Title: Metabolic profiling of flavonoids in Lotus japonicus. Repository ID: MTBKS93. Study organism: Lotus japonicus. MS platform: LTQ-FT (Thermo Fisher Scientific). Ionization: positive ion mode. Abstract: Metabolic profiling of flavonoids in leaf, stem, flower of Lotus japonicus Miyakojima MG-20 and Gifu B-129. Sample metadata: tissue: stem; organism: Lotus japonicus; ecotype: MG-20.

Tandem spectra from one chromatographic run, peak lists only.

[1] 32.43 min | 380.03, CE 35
(309.99,135); (311.01,414); (311.99,999); (312.96,130)

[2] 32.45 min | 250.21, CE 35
(100.95,64); (115.00,310); (116.02,21); (117.10,125); (172.96,999)
(174.03,98); (175.07,75); (231.07,41)

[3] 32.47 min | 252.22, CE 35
(174.09,21); (175.05,32); (207.02,999); (208.08,92); (210.99,140)
(228.79,29); (235.05,23)

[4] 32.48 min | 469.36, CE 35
(235.27,568); (291.16,142); (311.24,384); (323.23,646); (341.04,770)
(358.20,220); (371.23,325); (379.49,143); (380.20,999); (387.68,228)
(394.74,521); (404.18,528); (410.16,174); (416.94,173); (419.00,643)
(419.89,170); (423.04,222); (424.21,180); (435.13,157); (438.88,166)
(450.20,295); (451.20,335); (452.29,204); (453.37,175); (455.06,830)
(455.72,253); (458.86,157); (460.04,201)

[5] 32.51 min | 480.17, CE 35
(137.24,25); (161.12,37); (175.04,33); (179.14,28); (187.03,50)
(193.10,92); (205.13,35); (217.02,21); (234.98,85); (282.15,53)
(291.08,49); (299.99,254); (301.06,25); (311.05,140); (323.08,119)
(327.26,54); (329.18,59); (341.11,469); (342.11,92); (358.99,783)
(360.02,103); (437.95,813); (438.97,143); (439.96,999); (455.57,91)
(456.47,26); (457.47,144); (461.81,27)

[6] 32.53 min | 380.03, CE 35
(309.97,161); (311.01,401); (311.98,999); (312.95,132)

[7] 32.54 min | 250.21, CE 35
(101.00,54); (114.98,302); (116.22,36); (117.20,98); (172.99,999)
(174.04,115); (175.02,74); (230.96,61)

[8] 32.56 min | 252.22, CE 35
(175.15,47); (195.06,23); (207.03,999); (208.15,68); (211.05,150)
(228.85,23)

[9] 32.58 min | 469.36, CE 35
(235.23,585); (275.26,135); (288.97,341); (293.15,138); (297.18,122)
(306.47,124); (307.17,431); (322.86,151); (341.04,250); (380.21,234)
(394.67,947); (395.82,167); (418.29,167); (421.84,134); (424.12,227)
(425.19,178); (426.31,253); (427.13,161); (432.79,219); (433.44,167)
(435.14,141); (450.22,999); (451.10,506); (452.13,539); (453.19,152)
(455.09,249); (458.47,123); (459.69,151)

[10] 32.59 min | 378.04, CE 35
(308.10,54); (309.14,211); (309.96,999); (310.98,110)

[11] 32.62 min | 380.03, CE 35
(310.04,262); (311.10,505); (312.00,999); (313.01,119)

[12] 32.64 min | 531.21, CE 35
(215.12,75); (219.26,24); (245.15,106); (263.13,20); (297.01,27)
(312.98,27); (315.20,21); (337.26,97); (354.91,132); (370.25,21)
(443.02,25); (444.04,29); (483.01,30); (484.99,32); (485.95,59)
(487.13,21); (488.12,26); (495.04,42); (498.26,29); (511.23,33)
(512.93,999); (513.91,29)

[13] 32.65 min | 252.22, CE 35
(175.06,30); (207.05,999); (208.08,77); (211.03,128); (229.05,23)

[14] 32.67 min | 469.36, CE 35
(235.24,999); (271.30,190); (289.10,178); (291.12,121); (293.08,159)
(307.11,726); (352.13,130); (370.93,124); (380.14,121); (394.87,354)
(396.05,340); (423.04,196); (424.11,231); (425.15,321); (426.05,113)
(427.05,129); (427.92,190); (433.13,153); (443.87,117); (447.85,238)
(448.90,318); (450.18,536); (451.13,639); (452.13,664); (453.20,265)
(454.00,150); (458.75,158); (459.58,230)

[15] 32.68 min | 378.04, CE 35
(308.03,48); (309.25,297); (309.96,999); (311.01,139)

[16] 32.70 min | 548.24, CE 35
(323.06,35); (337.23,45); (354.84,54); (495.18,38); (503.03,48)
(512.89,999); (530.18,137); (530.81,841)

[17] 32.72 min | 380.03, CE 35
(310.04,180); (311.01,389); (311.96,999); (312.98,95)

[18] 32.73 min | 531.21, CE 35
(203.23,20); (215.11,67); (245.15,147); (337.03,65); (355.05,71)
(483.11,24); (495.09,53); (512.39,75); (513.00,999)

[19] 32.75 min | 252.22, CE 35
(173.08,27); (174.74,34); (195.13,29); (207.04,999); (208.19,80)
(211.04,118); (212.11,23); (228.89,24)

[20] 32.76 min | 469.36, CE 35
(235.28,999); (289.12,164); (297.10,192); (307.18,810); (352.10,166)
(379.12,161); (380.08,328); (387.08,156); (396.04,266); (405.20,172)
(409.20,197); (410.27,200); (421.99,562); (422.96,545); (423.97,298)
(425.17,495); (426.21,175); (426.99,233); (432.95,170); (447.83,502)
(449.39,307); (450.16,814); (451.09,743); (452.05,569); (453.18,155)
(458.67,254); (459.31,149); (460.38,216)

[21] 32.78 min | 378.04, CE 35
(307.95,49); (309.08,194); (309.93,999); (311.00,130)

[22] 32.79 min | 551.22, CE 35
(191.12,845); (193.12,248); (324.19,208); (343.43,70); (374.18,50)
(377.19,999); (388.88,52); (390.12,55); (419.17,193); (449.25,100)
(462.34,149); (463.33,74); (473.08,86); (477.15,74); (481.04,212)
(495.35,46); (503.90,227); (505.03,417); (506.10,60); (507.24,130)
(514.80,331); (515.92,56); (523.30,247); (532.16,436); (532.93,354)
(534.22,93); (535.29,260); (537.71,80)

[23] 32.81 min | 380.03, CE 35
(310.02,233); (311.02,391); (311.97,999); (313.04,108)

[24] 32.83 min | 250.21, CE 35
(101.04,61); (114.95,319); (115.95,26); (117.12,118); (173.02,999)
(174.00,132); (174.95,95); (230.86,64)

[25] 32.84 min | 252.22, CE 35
(174.26,37); (174.98,44); (195.12,23); (207.08,999); (208.18,107)
(211.01,144); (212.09,22); (228.79,33)

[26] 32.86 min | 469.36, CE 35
(235.20,655); (288.16,143); (307.06,370); (311.13,303); (320.21,269)
(323.21,267); (337.19,178); (341.12,250); (367.01,276); (381.20,161)
(388.37,171); (404.08,140); (405.14,197); (408.78,165); (421.95,404)
(422.93,491); (424.04,387); (425.17,358); (426.10,237); (426.92,237)
(433.13,336); (434.09,171); (438.80,144); (439.90,239); (448.89,188)
(450.14,942); (451.10,999); (452.25,509)

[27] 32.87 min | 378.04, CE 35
(307.98,76); (309.27,267); (309.98,999); (311.00,124)

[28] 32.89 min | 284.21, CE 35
(133.11,27); (177.16,27); (239.07,999); (240.14,69)

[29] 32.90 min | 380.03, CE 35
(310.01,202); (311.01,408); (311.98,999); (313.09,118); (360.09,22)

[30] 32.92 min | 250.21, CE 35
(101.09,54); (115.00,307); (116.31,25); (117.15,90); (132.83,21)
(172.98,999); (174.03,134); (175.09,78); (231.11,60)

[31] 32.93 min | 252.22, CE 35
(195.18,21); (207.11,999); (208.07,103); (211.01,150); (212.11,21)
(228.91,31); (235.03,22)

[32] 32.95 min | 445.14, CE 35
(177.12,746); (268.88,678); (335.08,172); (353.01,999); (426.82,640)

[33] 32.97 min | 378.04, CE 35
(307.94,49); (309.06,205); (309.96,999); (310.95,115)

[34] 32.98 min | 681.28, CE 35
(259.21,30); (301.09,125); (319.15,184); (337.10,222); (344.96,30)
(631.02,143); (645.04,625); (646.23,61); (649.29,30); (663.18,999)
(664.17,114)

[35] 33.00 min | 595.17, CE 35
(287.14,236); (433.00,999); (433.94,53); (449.03,43)

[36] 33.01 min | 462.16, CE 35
(177.07,165); (268.25,20); (268.86,262); (335.07,22); (353.11,164)
(415.19,50); (416.22,22); (426.89,279); (444.74,999); (445.78,63)

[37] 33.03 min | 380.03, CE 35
(309.92,242); (310.95,415); (311.91,999); (313.01,137); (360.03,67)

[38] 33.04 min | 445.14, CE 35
(177.04,750); (268.94,571); (335.21,175); (353.06,999); (426.39,110)
(427.01,469)

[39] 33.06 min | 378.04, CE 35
(307.96,47); (309.10,197); (309.94,999); (310.98,136); (360.14,28)

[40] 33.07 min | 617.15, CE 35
(471.09,999); (472.11,216); (541.45,22); (542.20,47)

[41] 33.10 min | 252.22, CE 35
(134.10,37); (173.08,25); (174.91,34); (195.21,26); (207.06,999)
(208.15,68); (211.09,102); (212.03,21); (228.93,27); (234.07,49)
(235.14,25)

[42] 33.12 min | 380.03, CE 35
(309.96,161); (310.94,443); (311.93,999); (312.89,125); (360.08,54)
(361.15,22)

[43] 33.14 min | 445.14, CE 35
(177.09,764); (257.21,21); (268.99,711); (335.06,172); (353.07,999)
(426.32,117); (427.05,504)

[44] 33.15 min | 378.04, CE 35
(308.03,49); (309.25,270); (309.98,999); (310.99,133); (360.17,52)

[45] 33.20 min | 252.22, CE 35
(116.05,55); (134.04,759); (135.13,45); (175.13,41); (207.10,999)
(208.19,81); (211.04,145); (212.08,21); (228.90,28); (233.43,33)
(234.04,638); (235.04,124)

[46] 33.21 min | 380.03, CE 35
(309.92,153); (310.95,424); (311.93,999); (312.94,130); (360.16,71)
(361.29,29)

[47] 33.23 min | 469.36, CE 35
(235.24,314); (291.17,138); (292.10,474); (297.22,146); (307.15,207)
(309.23,166); (314.18,143); (321.10,125); (352.17,276); (386.85,152)
(395.31,358); (396.18,142); (408.12,131); (421.99,328); (422.98,436)
(424.03,378); (425.08,184); (426.84,377); (433.05,124); (434.25,136)
(435.26,161); (445.73,136); (448.10,174); (450.04,931); (451.05,999)
(452.14,537); (458.91,232); (459.81,170)

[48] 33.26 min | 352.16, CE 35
(105.09,60); (230.92,120); (248.88,999); (249.94,54); (266.53,38)
(284.05,107); (299.02,21); (329.96,39); (330.59,37); (331.23,40)
(333.00,23)

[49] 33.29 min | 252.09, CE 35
(87.99,37); (115.97,52); (134.00,999); (135.05,55); (206.17,38)
(207.07,266); (208.18,27); (211.03,32); (234.08,871); (235.10,117)

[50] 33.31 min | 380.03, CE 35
(175.11,21); (309.99,188); (310.98,391); (311.95,999); (312.97,112)
(360.16,75); (361.18,44)

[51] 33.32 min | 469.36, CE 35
(235.28,461); (291.12,82); (307.17,245); (320.38,93); (328.78,80)
(378.89,80); (380.01,78); (394.67,123); (397.19,81); (406.27,79)
(408.27,148); (409.15,277); (412.92,99); (421.97,188); (422.85,355)
(423.85,171); (425.26,160); (426.14,92); (427.31,180); (432.47,91)
(437.30,85); (447.92,159); (450.02,519); (451.01,999); (452.03,336)
(453.03,148); (459.04,117); (460.22,159)
